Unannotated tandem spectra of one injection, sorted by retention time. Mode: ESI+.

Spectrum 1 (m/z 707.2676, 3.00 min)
# MAJOR, over 25%
365.137
# MINOR, up to 25%
314.089	314.153	331.075	337.089	348.034	355.239	366.006	366.128	381.232	399.062	409.056	428.173	434.067	459.523	497.076	515.139	705.316

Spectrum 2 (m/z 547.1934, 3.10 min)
# MAJOR, over 25%
337.104
# MINOR, up to 25%
233.073	338.111

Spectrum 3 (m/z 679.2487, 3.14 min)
# MAJOR, over 25%
337.104	365.135
# MINOR, up to 25%
338.112	366.146	367.139

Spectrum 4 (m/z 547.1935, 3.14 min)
# MAJOR, over 25%
337.104
# MINOR, up to 25%
233.076	338.108

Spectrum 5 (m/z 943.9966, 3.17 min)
# MAJOR, over 25%
943.999
# MINOR, up to 25%
261.105	309.108	338.180	339.214	357.214	369.002	393.007	411.911	426.960	441.993	566.928	614.794	661.349	663.343	664.328	664.384	689.044

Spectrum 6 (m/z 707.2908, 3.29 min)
# MAJOR, over 25%
365.136
# MINOR, up to 25%
249.045	337.104	364.997	366.043	366.145	367.136	381.122	409.053	423.062

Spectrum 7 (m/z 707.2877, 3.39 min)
# MAJOR, over 25%
365.130
# MINOR, up to 25%
149.068	243.100	291.126	327.222	337.105	338.103	345.227	365.210	366.111	366.145	367.143	389.312	407.095	408.075	410.054	447.198	579.227

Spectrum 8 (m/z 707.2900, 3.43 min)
# MAJOR, over 25%
365.138
# MINOR, up to 25%
83.026	244.061	312.087	320.253	337.084	337.120	338.099	338.126	366.137	409.052	410.059	493.914	505.293

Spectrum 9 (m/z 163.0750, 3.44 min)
# MAJOR, over 25%
105.032	163.075

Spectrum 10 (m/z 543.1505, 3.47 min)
# MAJOR, over 25%
233.071	333.061	334.065
# MINOR, up to 25%
150.133	186.988	233.041	320.915	337.074	337.113	498.504

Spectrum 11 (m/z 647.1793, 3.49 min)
# MAJOR, over 25%
333.066	337.103
# MINOR, up to 25%
334.069	338.114

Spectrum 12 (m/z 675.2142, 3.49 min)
# MAJOR, over 25%
337.105	365.134
# MINOR, up to 25%
163.083	164.070	315.125	333.063	337.039	365.055	366.137

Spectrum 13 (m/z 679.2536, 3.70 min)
# MAJOR, over 25%
337.104	365.133	366.136
# MINOR, up to 25%
338.111

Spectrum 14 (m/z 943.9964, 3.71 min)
# MAJOR, over 25%
943.985
# MINOR, up to 25%
162.007	259.918	264.134	279.083	291.120	337.094	373.066	389.060	441.132	546.922	565.956	618.161	658.015	663.340	747.006	921.357	923.192

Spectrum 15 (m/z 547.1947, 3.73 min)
# MAJOR, over 25%
337.102
# MINOR, up to 25%
233.079	338.103

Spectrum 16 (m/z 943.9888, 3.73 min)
# MAJOR, over 25%
943.975
# MINOR, up to 25%
233.058	241.074	319.198	339.196	380.279	417.050	480.474	486.561	570.257	625.028	633.303	659.062	661.137	664.390	706.013	729.359	882.141

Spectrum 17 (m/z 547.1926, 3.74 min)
# MAJOR, over 25%
337.105
# MINOR, up to 25%
233.050	233.075	338.106

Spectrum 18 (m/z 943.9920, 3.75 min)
# MAJOR, over 25%
944.000
# MINOR, up to 25%
339.078	353.062	368.969	425.072	452.083	466.080	486.306	595.002	633.232	635.439	677.402	677.973	681.042	771.327	880.226

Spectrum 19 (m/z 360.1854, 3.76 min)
# MAJOR, over 25%
163.030	163.072
# MINOR, up to 25%
164.060	164.082	283.105	313.190	321.188	339.223	340.302	343.164	357.242

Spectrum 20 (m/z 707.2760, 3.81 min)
# MAJOR, over 25%
365.127
# MINOR, up to 25%
327.107	337.099	338.111	357.238	361.131	366.101	366.137	367.108	367.149	373.078	377.902	395.044	407.080	409.004	409.063	680.215

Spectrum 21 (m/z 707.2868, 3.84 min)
# MAJOR, over 25%
365.138	366.134
# MINOR, up to 25%
337.097	355.208	365.090	367.165	395.061	407.047	408.076	409.064	529.078	704.313

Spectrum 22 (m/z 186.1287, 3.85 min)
# MAJOR, over 25%
163.114	181.121	186.133
# MINOR, up to 25%
124.085	127.095	150.848	163.061	164.116	169.090	181.085

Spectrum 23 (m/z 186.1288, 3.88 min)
# MAJOR, over 25%
163.111	181.127	186.130
# MINOR, up to 25%
93.076	105.022	127.079	145.112	163.004	163.076	168.061	179.949	179.979	181.102

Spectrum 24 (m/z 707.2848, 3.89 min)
# MAJOR, over 25%
365.141
# MINOR, up to 25%
197.008	217.075	249.039	337.086	357.051	365.007	365.046	366.138	367.098	367.146	392.240	409.020	463.082

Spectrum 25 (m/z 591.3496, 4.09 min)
# MAJOR, over 25%
278.187
# MINOR, up to 25%
233.125	278.130	279.189

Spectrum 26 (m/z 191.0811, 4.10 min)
# MAJOR, over 25%
191.083
# MINOR, up to 25%
107.068	165.067	167.989

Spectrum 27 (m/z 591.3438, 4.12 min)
# MAJOR, over 25%
278.190
# MINOR, up to 25%
233.088	233.133	251.121	279.166	279.194	280.202	325.007	337.104	346.977	407.051

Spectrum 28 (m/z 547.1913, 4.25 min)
# MAJOR, over 25%
337.104
# MINOR, up to 25%
233.078	338.110	339.106

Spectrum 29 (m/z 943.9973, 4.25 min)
# MAJOR, over 25%
943.991
# MINOR, up to 25%
305.123	314.876	317.005	335.974	338.105	365.136	561.000	590.028	610.318	632.235	635.330	663.312	663.363	681.497	736.067	834.691	889.682

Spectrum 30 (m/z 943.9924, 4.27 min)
# MAJOR, over 25%
943.995
# MINOR, up to 25%
323.159	337.100	347.034	366.130	387.027	444.092	485.168	514.991	545.943	562.190	603.033	606.232	621.012	633.114	694.041	882.313	902.014

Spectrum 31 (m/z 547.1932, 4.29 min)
# MAJOR, over 25%
337.102
# MINOR, up to 25%
233.080	338.106	339.104

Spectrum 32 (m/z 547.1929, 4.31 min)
# MAJOR, over 25%
337.106
# MINOR, up to 25%
233.077	338.107

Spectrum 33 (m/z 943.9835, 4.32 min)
# MAJOR, over 25%
943.997
# MINOR, up to 25%
233.081	235.059	269.151	281.135	337.100	339.162	343.018	389.050	399.015	465.080	516.998	600.973	617.049	663.361	664.374	676.888	679.112

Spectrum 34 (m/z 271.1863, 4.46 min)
# MAJOR, over 25%
271.188
# MINOR, up to 25%
105.014	105.030	121.978	123.083	125.109	149.053	189.114	211.096	221.033	247.029	263.062

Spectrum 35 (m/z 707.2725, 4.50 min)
# MAJOR, over 25%
337.111	365.137
# MINOR, up to 25%
161.997	191.052	243.093	267.063	338.113	365.000	366.088	366.127	366.141	367.142	395.066	396.040	408.042	409.029	421.154	534.350

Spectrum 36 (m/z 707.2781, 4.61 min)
# MAJOR, over 25%
365.136	366.142
# MINOR, up to 25%
244.080	332.209	337.093	338.101	365.059	408.066	409.069	705.134

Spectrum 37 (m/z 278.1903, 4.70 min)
# MAJOR, over 25%
117.073	171.026	191.075	203.061	218.081	218.111	219.118	221.152	233.129	234.128	238.016	243.153

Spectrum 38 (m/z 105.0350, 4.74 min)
# MAJOR, over 25%
105.036
# MINOR, up to 25%
104.907	105.424

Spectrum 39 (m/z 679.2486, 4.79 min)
# MAJOR, over 25%
337.104	365.134
# MINOR, up to 25%
338.102	366.138

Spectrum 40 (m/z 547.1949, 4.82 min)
# MAJOR, over 25%
337.105
# MINOR, up to 25%
233.080	337.014	338.107

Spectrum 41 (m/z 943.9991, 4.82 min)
# MAJOR, over 25%
365.132	943.989
# MINOR, up to 25%
233.065	384.995	475.092	505.172	611.038	625.381	627.102	631.081	633.292	645.307	663.337	664.295	694.938	862.929	863.186	883.394

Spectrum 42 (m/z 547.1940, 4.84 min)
# MAJOR, over 25%
337.104
# MINOR, up to 25%
233.072	338.107

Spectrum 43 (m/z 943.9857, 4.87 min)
# MAJOR, over 25%
223.094	274.998	350.073	381.097	446.364	632.194	633.340	635.357	736.978	739.176	744.673	927.341	928.764

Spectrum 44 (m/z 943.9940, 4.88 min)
# MAJOR, over 25%
233.050	337.044	337.077	339.216	365.134	408.003	408.059	443.123	603.231	617.017	659.190	661.427	663.342	853.016	902.931	917.034	927.172	941.128

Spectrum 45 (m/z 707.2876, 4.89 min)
# MAJOR, over 25%
365.134
# MINOR, up to 25%
185.127	285.087	331.015	337.017	337.085	337.106	338.109	365.089	366.124	367.143	409.046

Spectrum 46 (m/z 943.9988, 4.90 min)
# MAJOR, over 25%
332.996	943.996
# MINOR, up to 25%
302.962	337.098	339.212	341.216	420.117	424.479	427.085	435.064	471.001	504.264	533.288	570.302	635.182	666.961	877.067	930.984

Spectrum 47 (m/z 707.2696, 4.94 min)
# MAJOR, over 25%
365.136
# MINOR, up to 25%
334.108	337.061	337.109	365.066	366.076	366.108	366.143	367.101	367.148	368.132	391.170	395.036	397.059	411.017	425.176	463.257	705.171

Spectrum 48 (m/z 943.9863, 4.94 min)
# MAJOR, over 25%
943.982
# MINOR, up to 25%
173.040	291.009	321.071	399.037	412.834	435.807	453.966	471.416	564.867	606.857	635.282	637.984	691.570	789.072	852.425	900.403	942.463

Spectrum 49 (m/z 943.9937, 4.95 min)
# MAJOR, over 25%
943.994
# MINOR, up to 25%
267.059	391.059	488.044	492.327	569.386	617.003	647.171	659.319	704.995	816.081	885.476	941.517

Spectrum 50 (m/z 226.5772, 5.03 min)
# MAJOR, over 25%
106.029	113.966	149.063	149.116	209.158	211.092	212.100	213.096

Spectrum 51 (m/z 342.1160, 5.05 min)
# MAJOR, over 25%
105.035	163.070	268.094
# MINOR, up to 25%
223.987	225.158	240.110	253.161	258.068	268.007	269.103	270.113	280.055	286.112	287.112	298.069	334.093	339.201	342.121

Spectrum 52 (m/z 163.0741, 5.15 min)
# MAJOR, over 25%
163.075
# MINOR, up to 25%
105.037

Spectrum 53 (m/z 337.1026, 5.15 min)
# MAJOR, over 25%
337.103
# MINOR, up to 25%
336.049	336.117

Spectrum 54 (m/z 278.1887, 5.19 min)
# MAJOR, over 25%
233.137	278.187
# MINOR, up to 25%
117.029	149.010	179.074	190.086	191.084	238.998	267.036

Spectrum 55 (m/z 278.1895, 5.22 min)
# MAJOR, over 25%
91.042	91.063	105.068	153.088	168.903	175.144	178.085	179.086	218.107	220.942	233.144	234.125	266.028

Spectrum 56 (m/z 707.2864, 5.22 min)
# MAJOR, over 25%
337.104	365.082	365.133	366.136
# MINOR, up to 25%
208.927	244.090	336.122	337.034	359.087	365.041	372.082	377.099	395.055	407.011	409.057	423.067	432.024	499.151

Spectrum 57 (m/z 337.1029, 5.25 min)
# MAJOR, over 25%
337.103
# MINOR, up to 25%
336.055	336.116	336.959

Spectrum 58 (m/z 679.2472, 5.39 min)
# MAJOR, over 25%
337.104	365.134
# MINOR, up to 25%
336.123	338.107	366.142	367.142

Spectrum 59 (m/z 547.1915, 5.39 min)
# MAJOR, over 25%
337.104
# MINOR, up to 25%
233.080	338.106	339.093

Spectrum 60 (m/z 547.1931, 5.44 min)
# MAJOR, over 25%
337.106	338.106
# MINOR, up to 25%
233.077	336.113

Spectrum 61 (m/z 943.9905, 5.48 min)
# MAJOR, over 25%
943.991
# MINOR, up to 25%
225.022	337.108	351.175	401.101	434.091	445.247	542.965	601.237	656.062	656.371	660.565	663.201	663.362	665.408	760.104	784.501	863.021

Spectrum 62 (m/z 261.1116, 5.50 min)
# MAJOR, over 25%
261.113
# MINOR, up to 25%
165.990	209.877	247.079

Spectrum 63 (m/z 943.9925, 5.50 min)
# MAJOR, over 25%
943.979
# MINOR, up to 25%
287.053	312.104	365.111	366.159	500.987	530.860	551.094	591.005	602.156	635.328	660.328	663.354	829.117	837.070

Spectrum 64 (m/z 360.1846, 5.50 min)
# MAJOR, over 25%
163.075
# MINOR, up to 25%
163.003	163.025	315.050	321.205	322.217	329.069	339.194	339.237	341.244	342.669	343.656

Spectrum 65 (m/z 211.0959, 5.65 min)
# MAJOR, over 25%
105.033	149.062
# MINOR, up to 25%
86.095	107.042	121.105	155.030	179.044	184.123

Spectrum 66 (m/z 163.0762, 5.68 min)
# MAJOR, over 25%
163.073
# MINOR, up to 25%
104.995	105.035	151.021

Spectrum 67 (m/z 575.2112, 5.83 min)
# MAJOR, over 25%
337.103	365.138	366.136
# MINOR, up to 25%
149.048	233.075	234.058	259.087	261.066	261.109	337.056	338.041	338.094	339.116	365.206	367.095	367.143	367.811	374.017

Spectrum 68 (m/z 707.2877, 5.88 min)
# MAJOR, over 25%
365.132
# MINOR, up to 25%
194.947	268.030	275.054	336.987	337.098	338.103	365.060	365.093	366.135	367.156	407.046	409.076

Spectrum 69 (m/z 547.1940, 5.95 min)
# MAJOR, over 25%
337.104	338.107
# MINOR, up to 25%
233.081	339.095

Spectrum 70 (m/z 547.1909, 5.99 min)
# MAJOR, over 25%
337.102	338.106
# MINOR, up to 25%
233.078	337.005

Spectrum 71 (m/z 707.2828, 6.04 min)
# MAJOR, over 25%
365.137	366.141
# MINOR, up to 25%
80.949	335.795	337.082	337.105	338.121	364.996	365.019	365.056	366.085	367.135	371.159	391.062	395.053	398.054	398.153	406.978

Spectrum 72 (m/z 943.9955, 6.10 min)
# MAJOR, over 25%
255.053	275.146	365.147	507.168	628.104	635.331	658.853	785.787	944.009
# MINOR, up to 25%
291.204	603.976	631.066

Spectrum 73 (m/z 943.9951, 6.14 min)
# MAJOR, over 25%
151.076	658.942	944.000
# MINOR, up to 25%
196.872	297.182	303.174	339.116	366.707	369.169	403.027	530.003	560.878	566.055	616.246	629.138	683.402	701.908	713.346

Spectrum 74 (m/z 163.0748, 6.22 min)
# MAJOR, over 25%
105.033	163.077

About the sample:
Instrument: maXis
Study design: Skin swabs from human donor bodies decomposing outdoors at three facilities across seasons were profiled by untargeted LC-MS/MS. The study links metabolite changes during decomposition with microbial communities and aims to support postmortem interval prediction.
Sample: run type: pooled QC; method: reverse phase C18, positive ESI, maXis II
Study: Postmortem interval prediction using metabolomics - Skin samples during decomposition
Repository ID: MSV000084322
